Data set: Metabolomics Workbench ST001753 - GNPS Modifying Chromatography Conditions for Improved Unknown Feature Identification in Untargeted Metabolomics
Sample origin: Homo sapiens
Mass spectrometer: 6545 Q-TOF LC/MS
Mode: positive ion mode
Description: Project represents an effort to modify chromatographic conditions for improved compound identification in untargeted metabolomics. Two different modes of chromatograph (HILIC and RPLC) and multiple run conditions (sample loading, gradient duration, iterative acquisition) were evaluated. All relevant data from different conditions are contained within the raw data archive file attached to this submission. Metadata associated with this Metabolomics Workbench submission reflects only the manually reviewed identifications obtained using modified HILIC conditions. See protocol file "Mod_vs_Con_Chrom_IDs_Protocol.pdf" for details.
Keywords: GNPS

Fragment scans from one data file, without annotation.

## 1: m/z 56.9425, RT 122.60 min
- ++++ [over 50%]: 56.9424 42.0350

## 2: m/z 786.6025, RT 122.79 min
- ++++ [over 50%]: 184.0712 786.5973
- ++ [5 to 20%]: 185.0664 446.8232
- + [up to 5%]: 583.8632

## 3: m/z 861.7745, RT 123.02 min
- ++++ [over 50%]: 861.7719
- +++ [20 to 50%]: 587.5902
- ++ [5 to 20%]: 46.0657 575.5123 657.7291 236.2334 140.9939 589.8558 560.8623 226.9476

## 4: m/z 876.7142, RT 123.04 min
- ++++ [over 50%]: 876.7115 46.0658
- ++ [5 to 20%]: 47.0683

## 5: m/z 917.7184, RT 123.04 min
- ++++ [over 50%]: 88.1105
- +++ [20 to 50%]: 781.5668 635.5978 535.4802
- ++ [5 to 20%]: 899.8651 90.0878 716.9194 646.8873 786.5118 100.1083

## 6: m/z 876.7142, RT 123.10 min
- ++++ [over 50%]: 876.7103 46.0660
- ++ [5 to 20%]: 47.0689
- + [up to 5%]: 808.5697

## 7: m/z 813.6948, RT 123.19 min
- ++++ [over 50%]: 813.6920
- +++ [20 to 50%]: 184.0740
- + [up to 5%]: 537.8779 185.0783 474.9366 261.2209 699.6817 609.8542 546.4504 60.0808

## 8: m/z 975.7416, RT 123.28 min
- ++++ [over 50%]: 975.7383
- ++ [5 to 20%]: 46.0661 74.0962 745.7952
- + [up to 5%]: 703.8724 771.7683 519.9620 623.4852 653.3453 908.5198

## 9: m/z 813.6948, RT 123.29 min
- ++++ [over 50%]: 813.6933
- ++ [5 to 20%]: 184.0722 68.9955 95.0850 226.9477 510.8538 455.8559
- + [up to 5%]: 586.4800 677.7335 674.3796

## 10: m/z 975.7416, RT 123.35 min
- ++++ [over 50%]: 975.7397
- +++ [20 to 50%]: 74.0975
- ++ [5 to 20%]: 46.0660
- + [up to 5%]: 903.7401 703.8042 647.4940 90.9763 47.0702 839.7899 899.7600

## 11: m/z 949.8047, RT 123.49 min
- ++++ [over 50%]: 46.0655
- ++ [5 to 20%]: 121.0498 294.0277
- + [up to 5%]: 881.6886

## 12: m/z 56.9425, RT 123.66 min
- ++++ [over 50%]: 55.9347
- +++ [20 to 50%]: 56.9413
- ++ [5 to 20%]: 56.9637
- + [up to 5%]: 56.0496 56.1263

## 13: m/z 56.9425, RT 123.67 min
- ++++ [over 50%]: 55.9349
- +++ [20 to 50%]: 56.9422 56.0494
- ++ [5 to 20%]: 56.9635
- + [up to 5%]: 57.0529 56.1654 56.0819

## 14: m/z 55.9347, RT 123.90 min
- ++++ [over 50%]: 55.9348
- + [up to 5%]: 41.0262

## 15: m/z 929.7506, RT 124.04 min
- ++++ [over 50%]: 100.1120
- ++ [5 to 20%]: 742.6086 771.6083 658.5071 787.5941 101.1138 773.6276 883.7393 784.6469 772.6152

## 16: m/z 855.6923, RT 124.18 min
- ++++ [over 50%]: 855.6906
- ++ [5 to 20%]: 575.4951
- + [up to 5%]: 379.9080 432.7397 572.4641 744.6058 342.8643 573.7759 86.1037 786.7625

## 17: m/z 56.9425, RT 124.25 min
- ++++ [over 50%]: 56.9400
- ++ [5 to 20%]: 41.0261
- + [up to 5%]: 42.2744

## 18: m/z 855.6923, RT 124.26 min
- ++++ [over 50%]: 855.6978
- ++ [5 to 20%]: 702.1957
- + [up to 5%]: 714.5144 448.8645 785.3489 690.4857 584.8333 763.5789 448.8204 226.9526

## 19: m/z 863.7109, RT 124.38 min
- ++++ [over 50%]: 863.7073 46.0660
- ++ [5 to 20%]: 197.0823
- + [up to 5%]: 607.4670

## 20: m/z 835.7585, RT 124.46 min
- ++++ [over 50%]: 536.4727 576.5051 562.4885 550.4895 564.5057 538.4880 535.4704 835.7527
- +++ [20 to 50%]: 590.5194 537.4846

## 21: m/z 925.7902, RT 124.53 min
- ++++ [over 50%]: 46.0658

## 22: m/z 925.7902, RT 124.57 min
- ++++ [over 50%]: 46.0658
- ++ [5 to 20%]: 47.0692

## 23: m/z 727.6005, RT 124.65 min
- ++++ [over 50%]: 727.5991
- ++ [5 to 20%]: 359.2572
- + [up to 5%]: 327.2311 660.2764 440.9523 659.2936 603.7291 545.7752 455.8655 456.8606

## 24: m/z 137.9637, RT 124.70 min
- ++++ [over 50%]: 67.0401 56.0506 81.0703 123.0444 42.0334
- +++ [20 to 50%]: 81.9349

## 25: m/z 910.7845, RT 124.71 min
- ++++ [over 50%]: 910.7911 46.0662
- ++ [5 to 20%]: 226.9466 599.5132 64.9775 341.3028 565.5091 216.1827 600.5465 590.5177

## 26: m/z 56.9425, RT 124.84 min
- ++++ [over 50%]: 56.9422
- +++ [20 to 50%]: 41.0381

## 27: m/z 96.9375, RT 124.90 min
- ++++ [over 50%]: 55.0185 57.0691 55.9453
- ++ [5 to 20%]: 55.0503

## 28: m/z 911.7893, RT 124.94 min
- ++++ [over 50%]: 911.7856 46.0656
- ++ [5 to 20%]: 312.2333 825.5164 523.4763 581.5455 640.8349 621.7788 297.1813 624.4873

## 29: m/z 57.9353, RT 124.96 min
- ++++ [over 50%]: 57.9354
- ++ [5 to 20%]: 43.0424
- + [up to 5%]: 42.0345 56.0487 44.0495

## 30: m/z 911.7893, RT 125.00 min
- ++++ [over 50%]: 46.0658 911.7850
- +++ [20 to 50%]: 47.0696
- ++ [5 to 20%]: 283.0128 292.9528 565.5076 143.0898 669.5499 226.9512 628.5223
